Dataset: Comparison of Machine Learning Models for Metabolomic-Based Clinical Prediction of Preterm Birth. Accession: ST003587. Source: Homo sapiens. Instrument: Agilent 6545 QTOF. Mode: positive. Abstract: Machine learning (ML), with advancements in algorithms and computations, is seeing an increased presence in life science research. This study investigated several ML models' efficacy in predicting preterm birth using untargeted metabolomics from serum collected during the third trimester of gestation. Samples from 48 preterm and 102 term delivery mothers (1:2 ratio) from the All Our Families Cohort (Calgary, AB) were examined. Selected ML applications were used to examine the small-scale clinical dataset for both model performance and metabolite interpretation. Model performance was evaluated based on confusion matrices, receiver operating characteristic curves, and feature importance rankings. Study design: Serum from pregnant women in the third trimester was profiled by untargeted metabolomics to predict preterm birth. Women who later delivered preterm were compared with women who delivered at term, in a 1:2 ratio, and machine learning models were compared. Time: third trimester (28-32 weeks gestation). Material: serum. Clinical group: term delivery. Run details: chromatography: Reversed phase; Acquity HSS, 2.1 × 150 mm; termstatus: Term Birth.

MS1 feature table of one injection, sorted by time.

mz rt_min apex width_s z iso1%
207.063 4.97 5.1e2 5 - -
140.094 4.97 4.9e2 2 - -
279.181 4.98 2.4e3 3 1 16
649.877 4.98 1.3e3 15 2 97
712.920 4.98 4.2e2 13 2 80
572.360 4.99 4.9e2 16 - -
184.133 4.99 3.9e2 2 - -
465.266 4.99 1.5e3 5 - -
213.146 4.99 1.1e3 3 - -
165.089 4.99 9.4e2 3 - -
705.412 5.00 1.5e3 15 2 69
211.131 5.00 4.3e2 9 - -
196.095 5.00 7.3e2 6 - -
179.064 5.01 2.4e3 4 - -
231.122 5.01 1.2e3 4 - -
760.945 5.01 1.2e3 14 2 119
372.224 5.01 8.4e2 4 - -
164.557 5.01 8.1e2 3 - -
281.099 5.01 4.8e2 10 - -
175.073 5.02 1.3e3 4 - -
706.414 5.02 6.2e2 16 - -
691.413 5.02 5.9e2 21 1 60
824.480 5.02 3.9e2 22 - -
816.480 5.03 1.4e3 14 2 89
747.438 5.03 5.0e2 23 - -
204.104 5.03 4.2e2 4 - -
873.514 5.03 4.5e2 17 - -
872.013 5.04 1.2e3 12 1 54
362.189 5.04 9.3e2 3 - -
712.418 5.04 4.9e2 20 - -
767.951 5.04 4.8e2 16 - -
111.080 5.05 2.4e3 4 - -
235.094 5.05 1.7e3 4 - -
153.091 5.05 1.2e3 9 - -
817.481 5.05 7.4e2 16 - -
125.541 5.05 5.2e2 3 - -
188.128 5.05 4.8e2 4 - -
181.084 5.05 1.6e3 4 - -
171.101 5.05 6.3e2 5 - -
823.485 5.05 5.1e2 15 - -
858.503 5.05 4.3e2 23 - -
880.513 5.05 3.9e2 20 - -
927.548 5.06 1.2e3 14 2 97
114.092 5.06 1.1e3 4 - -
91.006 5.06 4.1e2 18 - -
95.086 5.06 4.1e2 3 - -
872.515 5.07 1.4e3 13 - -
823.987 5.07 4.7e2 13 - -
211.094 5.08 1.4e3 11 - -
361.182 5.08 1.1e3 8 - -
219.099 5.08 9.3e2 4 - -
983.080 5.08 8.6e2 13 - -
244.979 5.08 7.5e2 7 - -
244.108 5.08 6.1e2 3 - -
879.020 5.08 4.2e2 14 - -
199.094 5.08 2.3e3 3 - -
401.177 5.08 7.9e2 4 - -
768.453 5.08 4.9e2 17 - -
132.544 5.09 5.1e2 6 - -
229.039 5.09 4.7e2 4 - -
221.115 5.09 1.3e3 11 - -
238.143 5.09 4.3e2 4 - -
359.166 5.10 6.0e2 4 - -
279.084 5.10 5.6e2 3 - -
177.089 5.10 2.4e3 3 - -
509.292 5.10 7.6e2 6 - -
167.594 5.10 5.5e2 4 - -
281.174 5.11 2.4e3 3 1 15
150.090 5.11 1.7e3 12 - -
145.070 5.11 1.3e3 5 - -
232.985 5.11 2.3e3 7 - -
983.582 5.11 1.1e3 13 2 67
879.520 5.11 5.2e2 16 - -
125.059 5.11 5.1e2 8 - -
239.089 5.12 1.8e3 8 - -
104.044 5.12 6.2e2 5 - -
935.548 5.12 4.4e2 24 2 56
199.131 5.12 4.4e2 2 - -
259.151 5.12 4.3e2 2 - -
991.085 5.12 3.9e2 11 - -
335.137 5.13 2.0e3 5 - -
212.059 5.13 1.5e3 6 - -
287.146 5.13 1.1e3 12 - -
213.146 5.13 5.9e2 3 - -
384.203 5.13 5.8e2 3 - -
113.049 5.13 4.5e2 6 - -
125.095 5.13 4.6e2 7 - -
483.293 5.15 8.4e2 3 - -
934.552 5.15 5.1e2 16 2 94
228.121 5.15 4.3e2 2 - -
885.521 5.15 4.8e2 12 - -
109.101 5.16 6.3e2 4 - -
167.070 5.16 6.3e2 3 - -
663.266 5.16 4.3e2 3 2 64
990.086 5.16 4.2e2 13 2 110
247.093 5.16 6.0e2 9 - -
157.133 5.17 4.1e2 3 - -
163.549 5.18 5.7e2 4 - -
209.078 5.18 4.8e2 14 - -
256.165 5.19 6.6e2 3 - -
